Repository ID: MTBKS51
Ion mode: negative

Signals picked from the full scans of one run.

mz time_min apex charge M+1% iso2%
143.864 10.36 1.2e1 - - -
337.207 10.37 7.1e0 - - -
136.872 10.38 2.2e1 - - -
199.857 10.38 8.1e0 - - -
195.811 10.39 6.1e1 - - -
102.950 10.39 2.0e1 - - -
183.016 10.39 9.1e0 - - -
249.152 10.40 1.0e1 - - -
141.865 10.41 1.9e1 - - -
179.838 10.42 1.1e1 - - -
134.992 10.42 8.1e0 - - -
174.833 10.43 2.6e1 - - -
138.866 10.43 1.4e1 - - -
118.933 10.44 8.4e0 - - -
711.342 10.44 1.9e1 - - -
164.835 10.44 1.8e1 - - -
161.861 10.44 1.4e1 - - -
677.348 10.44 8.1e0 - - -
122.895 10.45 9.1e0 - - -
206.827 10.46 1.1e1 - - -
208.825 10.46 8.8e0 - - -
249.160 10.47 1.2e1 - - -
676.359 10.48 2.1e1 - - -
314.724 10.48 9.3e0 - - -
141.869 10.49 2.0e1 - - -
114.932 10.49 1.1e1 - - -
168.835 10.49 4.7e1 - - -
176.834 10.49 1.6e1 - - -
162.980 10.49 9.1e0 - - -
339.197 10.50 1.3e1 - - -
160.842 10.51 6.5e1 - - -
127.868 10.51 2.6e1 - - -
100.934 10.52 1.7e1 - - -
201.808 10.52 1.3e1 - - -
418.967 10.52 1.1e1 - - -
103.919 10.52 7.1e0 - - -
168.839 10.54 4.1e1 - - -
112.986 10.54 8.1e0 - - -
153.871 10.54 7.7e0 - - -
136.873 10.55 2.2e1 - - -
164.838 10.56 2.1e1 - - -
143.867 10.56 1.4e1 - - -
163.844 10.56 8.5e0 - - -
172.829 10.57 5.6e1 - - -
137.009 10.57 3.5e1 - - -
265.153 10.57 1.7e1 - - -
711.338 10.59 1.9e1 - - -
379.221 10.60 7.1e0 - - -
174.828 10.60 3.2e1 - - -
485.276 10.60 1.3e1 - - -
125.873 10.61 3.8e1 - - -
177.846 10.61 1.2e1 - - -
199.806 10.62 4.1e1 - - -
134.892 10.62 2.7e1 - - -
135.897 10.62 1.0e1 - - -
122.893 10.62 9.1e0 - - -
127.868 10.63 2.0e1 - - -
339.194 10.63 1.4e1 - - -
157.859 10.64 8.1e0 - - -
146.945 10.64 7.1e0 - - -
168.837 10.65 5.0e1 - - -
562.330 10.65 9.1e0 - - -
195.811 10.67 6.9e1 - - -
183.014 10.67 1.5e1 - - -
145.933 10.67 1.0e1 - - -
127.873 10.68 2.3e1 - - -
314.728 10.69 1.0e1 - - -
199.804 10.71 4.2e1 - - -
339.209 10.71 1.5e1 - - -
405.266 10.71 1.2e1 - - -
562.316 10.72 7.1e0 - - -
117.929 10.74 2.6e1 - - -
118.925 10.74 7.6e0 - - -
174.831 10.75 3.0e1 - - -
182.863 10.75 9.5e0 - - -
118.930 10.75 9.1e0 - - -
102.952 10.76 2.1e1 - - -
125.876 10.76 3.3e1 - - -
127.871 10.77 3.5e1 - - -
134.890 10.77 3.5e1 - - -
100.935 10.77 1.7e1 - - -
312.732 10.77 9.5e0 - - -
101.938 10.78 9.1e0 - - -
137.007 10.80 3.2e1 - - -
141.870 10.81 1.9e1 - - -
122.892 10.81 9.1e0 - - -
157.862 10.81 8.8e0 - - -
164.835 10.82 2.6e1 - - -
145.931 10.82 8.1e0 - - -
117.929 10.83 2.0e1 - - -
197.806 10.84 7.2e1 - - -
125.874 10.84 3.7e1 - - -
176.832 10.84 1.8e1 - - -
179.843 10.87 1.0e1 - - -
208.819 10.87 7.1e0 - - -
127.873 10.88 2.5e1 - - -
183.019 10.88 1.2e1 - - -
136.892 10.94 1.6e1 - - -
241.793 10.94 7.2e0 - - -
102.946 10.95 1.9e1 - - -
